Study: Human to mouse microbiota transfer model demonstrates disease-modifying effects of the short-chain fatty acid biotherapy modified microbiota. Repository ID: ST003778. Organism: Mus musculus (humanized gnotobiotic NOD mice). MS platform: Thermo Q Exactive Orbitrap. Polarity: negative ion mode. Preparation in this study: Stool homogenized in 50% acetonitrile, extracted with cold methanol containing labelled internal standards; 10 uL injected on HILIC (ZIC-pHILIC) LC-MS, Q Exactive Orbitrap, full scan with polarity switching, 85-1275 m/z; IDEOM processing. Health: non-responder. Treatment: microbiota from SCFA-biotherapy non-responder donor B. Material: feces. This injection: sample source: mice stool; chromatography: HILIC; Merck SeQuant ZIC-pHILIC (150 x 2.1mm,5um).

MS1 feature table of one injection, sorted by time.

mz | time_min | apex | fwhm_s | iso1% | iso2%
212.0564 | 13.71 | 1.6e6 | 33 | - | -
188.0440 | 13.71 | 1.0e6 | 18 | - | -
358.0553 | 13.71 | 5.8e5 | 18 | - | -
303.0604 | 13.73 | 1.1e6 | 19 | - | -
160.0614 | 13.73 | 1.1e6 | 21 | - | -
286.1054 | 13.74 | 1.2e6 | 36 | - | -
346.0553 | 13.74 | 6.7e5 | 15 | - | -
456.1732 | 13.74 | 4.0e5 | 22 | - | -
148.0614 | 13.74 | 3.6e5 | 18 | - | -
228.0364 | 13.74 | 3.4e5 | 13 | - | -
130.0508 | 13.76 | 6.7e5 | 19 | - | -
219.0872 | 13.76 | 5.4e5 | 35 | - | -
154.0181 | 13.77 | 5.2e5 | 20 | - | -
205.0351 | 13.80 | 2.1e6 | 26 | - | -
202.0719 | 13.80 | 2.1e6 | 16 | - | -
239.1146 | 13.82 | 9.4e5 | 16 | - | -
335.0565 | 13.82 | 4.4e5 | 19 | - | -
299.0409 | 13.82 | 4.3e5 | 22 | - | -
409.1345 | 13.83 | 8.6e5 | 26 | - | -
152.0352 | 13.83 | 6.2e5 | 23 | - | -
197.0123 | 13.83 | 6.0e5 | 17 | - | -
373.1602 | 13.83 | 5.3e5 | 23 | - | -
327.0877 | 13.83 | 4.7e5 | 22 | - | -
206.9966 | 13.85 | 3.5e5 | 33 | - | -
296.0763 | 13.86 | 9.5e5 | 25 | - | -
274.0811 | 13.86 | 5.6e5 | 16 | - | -
206.0665 | 13.86 | 5.5e5 | 12 | - | -
285.0605 | 13.86 | 4.8e5 | 104 | - | -
343.0608 | 13.86 | 3.6e5 | 20 | - | -
362.1088 | 13.86 | 3.1e5 | 45 | - | -
191.0195 | 13.88 | 1.3e6 | 22 | - | -
231.0983 | 13.88 | 1.1e6 | 43 | - | -
292.0902 | 13.88 | 4.2e5 | 15 | - | -
271.1130 | 13.88 | 3.9e5 | 15 | - | -
242.0778 | 13.88 | 3.1e5 | 20 | - | -
327.1158 | 13.89 | 4.3e5 | 17 | - | -
225.0401 | 13.89 | 4.0e5 | 20 | - | -
280.1041 | 13.91 | 1.8e6 | 23 | 12 | -
190.0719 | 13.91 | 7.3e5 | 16 | - | -
176.0443 | 13.91 | 4.3e5 | 20 | - | -
277.1045 | 13.91 | 3.2e5 | 36 | - | -
270.1093 | 13.92 | 2.7e6 | 16 | - | -
415.1804 | 13.92 | 1.2e6 | 21 | - | -
314.1350 | 13.92 | 5.8e5 | 19 | - | -
353.1467 | 13.92 | 3.1e5 | 16 | - | -
152.0640 | 13.94 | 3.1e5 | 16 | - | -
224.0675 | 13.95 | 8.4e5 | 16 | - | -
275.0892 | 13.95 | 7.8e5 | 33 | - | -
335.0926 | 13.95 | 4.2e5 | 27 | - | -
258.0611 | 13.97 | 2.2e6 | 29 | 11 | -
467.1402 | 13.97 | 5.1e5 | 78 | - | -
263.0884 | 13.97 | 4.7e5 | 15 | - | -
276.0486 | 13.97 | 3.5e5 | 30 | - | -
341.1344 | 13.98 | 7.4e5 | 26 | 30 | -
371.1578 | 13.98 | 6.5e5 | 25 | - | -
248.1136 | 13.98 | 6.0e5 | 19 | - | -
181.0715 | 14.01 | 1.3e6 | 20 | - | -
223.0821 | 14.01 | 9.9e5 | 29 | - | -
126.5298 | 14.01 | 6.0e5 | 26 | - | -
176.0562 | 14.03 | 1.4e6 | 26 | - | -
414.1987 | 14.04 | 1.1e6 | 17 | - | -
343.1248 | 14.08 | 4.1e5 | 70 | - | -
210.0772 | 14.09 | 5.5e5 | 29 | 25 | -
325.1148 | 14.09 | 3.7e5 | 35 | - | -
222.0981 | 14.11 | 1.4e6 | 25 | - | -
333.0281 | 14.11 | 1.2e6 | 19 | 16 | -
146.0609 | 14.11 | 8.8e5 | 21 | - | -
202.0355 | 14.11 | 6.2e5 | 33 | - | -
343.1499 | 14.11 | 5.5e5 | 23 | - | -
261.1091 | 14.11 | 4.9e5 | 24 | - | -
313.0560 | 14.11 | 3.5e5 | 29 | - | -
190.0508 | 14.12 | 1.2e6 | 24 | - | -
231.0509 | 14.12 | 8.4e5 | 108 | - | -
404.1313 | 14.12 | 7.4e5 | 25 | - | -
285.0284 | 14.12 | 6.0e5 | 21 | - | -
235.0458 | 14.12 | 6.0e5 | 35 | - | -
345.1660 | 14.12 | 3.4e5 | 16 | - | -
366.1406 | 14.14 | 3.8e5 | 28 | - | -
169.0505 | 14.15 | 3.3e5 | 47 | - | -
251.1399 | 14.15 | 3.1e5 | 14 | - | -
245.0665 | 14.17 | 1.3e6 | 53 | - | -
295.1296 | 14.17 | 5.4e5 | 16 | - | -
330.1186 | 14.17 | 3.5e5 | 27 | - | -
248.0772 | 14.18 | 1.2e6 | 57 | - | -
209.0663 | 14.18 | 5.9e5 | 28 | - | -
217.0350 | 14.18 | 3.3e5 | 55 | - | -
124.0401 | 14.20 | 1.6e6 | 33 | - | -
174.0769 | 14.20 | 6.3e5 | 41 | - | -
262.0388 | 14.20 | 4.4e5 | 54 | - | -
469.1944 | 14.20 | 3.1e5 | 17 | - | -
281.1254 | 14.21 | 1.5e6 | 16 | - | -
288.1208 | 14.21 | 1.1e6 | 18 | - | -
144.0665 | 14.21 | 1.1e6 | 22 | - | -
335.1455 | 14.21 | 4.1e5 | 16 | - | -
485.1497 | 14.21 | 3.8e5 | 89 | - | -
311.1224 | 14.23 | 9.1e5 | 14 | 23 | -
251.0227 | 14.23 | 3.4e5 | 41 | - | -
269.1140 | 14.24 | 1.2e6 | 19 | - | -
158.0457 | 14.24 | 5.5e5 | 26 | - | -
424.1828 | 14.24 | 3.8e5 | 15 | - | -
286.0916 | 14.26 | 8.6e5 | 23 | - | -
314.0865 | 14.26 | 4.2e5 | 31 | - | -
207.9919 | 14.27 | 1.4e6 | 16 | - | -
85.0292 | 14.27 | 3.1e5 | 51 | - | -
319.1146 | 14.29 | 1.1e6 | 28 | - | -
392.1935 | 14.29 | 7.9e5 | 18 | - | -
245.0429 | 14.29 | 3.5e5 | 15 | - | -
487.3050 | 14.30 | 1.0e6 | 25 | - | -
157.0140 | 14.30 | 8.0e5 | 26 | - | -
203.0560 | 14.30 | 7.2e5 | 44 | - | -
313.1144 | 14.30 | 4.7e5 | 24 | - | -
94.9805 | 14.32 | 2.4e6 | 46 | - | -
206.0568 | 14.32 | 1.8e6 | 32 | - | -
98.9667 | 14.32 | 7.0e5 | 18 | - | -
377.1680 | 14.32 | 4.8e5 | 17 | - | -
96.9696 | 14.33 | 1.7e6 | 20 | - | -
293.0992 | 14.33 | 1.4e6 | 23 | 14 | -
320.0440 | 14.33 | 1.0e6 | 23 | - | -
198.0241 | 14.33 | 9.8e5 | 23 | - | -
471.1843 | 14.33 | 4.2e5 | 23 | - | -
401.1195 | 14.33 | 3.6e5 | 22 | - | -
321.0949 | 14.33 | 3.6e5 | 17 | - | -
267.1348 | 14.33 | 3.1e5 | 19 | - | -
449.1282 | 14.35 | 6.2e5 | 34 | - | -
295.0474 | 14.35 | 3.5e5 | 41 | - | -
250.0930 | 14.36 | 2.5e6 | 52 | - | -
274.1291 | 14.36 | 2.4e6 | 20 | - | -
329.1041 | 14.36 | 1.3e6 | 24 | - | -
331.1496 | 14.36 | 3.9e5 | 21 | - | -
167.0348 | 14.36 | 3.4e5 | 35 | - | -
131.0459 | 14.36 | 3.3e5 | 21 | - | -
218.0102 | 14.38 | 1.1e6 | 21 | - | -
289.0694 | 14.38 | 7.9e5 | 14 | - | -
201.1242 | 14.38 | 6.9e5 | 20 | - | -
237.0073 | 14.38 | 6.2e5 | 18 | - | -
237.1242 | 14.38 | 5.1e5 | 15 | - | -
250.0387 | 14.38 | 4.0e5 | 28 | - | -
412.0913 | 14.38 | 3.8e5 | 26 | - | -
197.0320 | 14.39 | 1.2e6 | 22 | - | -
230.0667 | 14.41 | 2.4e6 | 46 | - | -
328.0889 | 14.41 | 1.6e6 | 18 | - | -
253.0931 | 14.41 | 8.1e5 | 20 | - | -
171.0297 | 14.41 | 4.8e5 | 50 | - | -
357.1445 | 14.41 | 3.3e5 | 21 | - | -
382.1975 | 14.41 | 3.2e5 | 25 | - | -
251.0962 | 14.41 | 3.1e5 | 15 | - | -
428.1656 | 14.42 | 4.5e5 | 18 | - | -
314.0550 | 14.42 | 4.0e5 | 24 | - | -
464.2145 | 14.42 | 3.9e5 | 15 | - | -
203.0671 | 14.44 | 3.3e6 | 16 | 8 | -
299.1358 | 14.44 | 3.1e6 | 19 | 16 | -
341.1087 | 14.44 | 3.0e6 | 45 | 15 | -
89.0241 | 14.44 | 1.4e6 | 7 | - | -
255.0508 | 14.44 | 1.1e6 | 48 | - | -
94.9804 | 14.45 | 2.4e6 | 8 | - | -
415.1714 | 14.45 | 1.2e6 | 38 | - | -
145.0504 | 14.45 | 6.1e5 | 51 | - | -
275.0758 | 14.45 | 5.8e5 | 32 | - | -
124.0071 | 14.45 | 4.7e5 | 24 | - | -
394.1339 | 14.45 | 3.2e5 | 42 | - | -
173.0453 | 14.47 | 1.6e6 | 40 | 11 | -
356.1457 | 14.47 | 1.4e6 | 20 | - | -
216.0509 | 14.47 | 1.4e6 | 38 | - | -
201.0878 | 14.49 | 3.4e5 | 30 | - | -
315.0712 | 14.50 | 1.2e6 | 18 | - | -
256.0937 | 14.50 | 9.8e5 | 24 | 21 | -
430.1577 | 14.50 | 7.1e5 | 17 | - | -
416.1731 | 14.50 | 3.3e5 | 30 | - | -
118.0508 | 14.52 | 2.8e6 | 18 | - | -
176.0439 | 14.52 | 7.0e5 | 19 | - | -
123.0612 | 14.52 | 5.0e5 | 15 | - | -
217.0286 | 14.53 | 1.5e6 | 17 | - | -
466.1182 | 14.53 | 8.7e5 | 21 | - | -
238.0385 | 14.53 | 8.2e5 | 24 | - | -
121.0293 | 14.53 | 7.2e5 | 24 | - | -
267.0291 | 14.53 | 6.9e5 | 18 | - | -
187.0247 | 14.53 | 4.9e5 | 22 | - | -
166.0225 | 14.53 | 3.1e5 | 24 | - | -
215.1145 | 14.55 | 7.0e5 | 13 | - | -
261.0612 | 14.55 | 6.3e5 | 47 | - | -
225.0612 | 14.55 | 4.9e5 | 18 | - | -
226.0831 | 14.55 | 4.9e5 | 19 | - | -
404.1776 | 14.55 | 4.5e5 | 17 | 38 | -
237.0614 | 14.56 | 9.6e5 | 71 | - | -
357.1033 | 14.56 | 5.9e5 | 26 | - | -
206.0667 | 14.56 | 5.3e5 | 18 | - | -
405.0477 | 14.56 | 3.6e5 | 38 | - | -
165.0191 | 14.58 | 3.1e6 | 23 | - | -
278.0879 | 14.58 | 1.0e6 | 28 | - | -
432.1511 | 14.58 | 3.1e5 | 33 | - | -
216.0360 | 14.59 | 4.3e5 | 23 | - | -
153.0168 | 14.59 | 4.1e5 | 28 | - | -
392.1192 | 14.59 | 3.5e5 | 21 | - | -
419.1309 | 14.61 | 1.0e6 | 20 | - | -
311.0557 | 14.61 | 7.9e5 | 38 | - | -
340.1498 | 14.61 | 6.2e5 | 18 | - | -
210.0404 | 14.61 | 5.2e5 | 38 | - | -
501.1447 | 14.61 | 4.5e5 | 20 | - | -
164.0715 | 14.62 | 1.6e6 | 21 | 14 | -
239.0771 | 14.62 | 1.2e6 | 34 | - | -
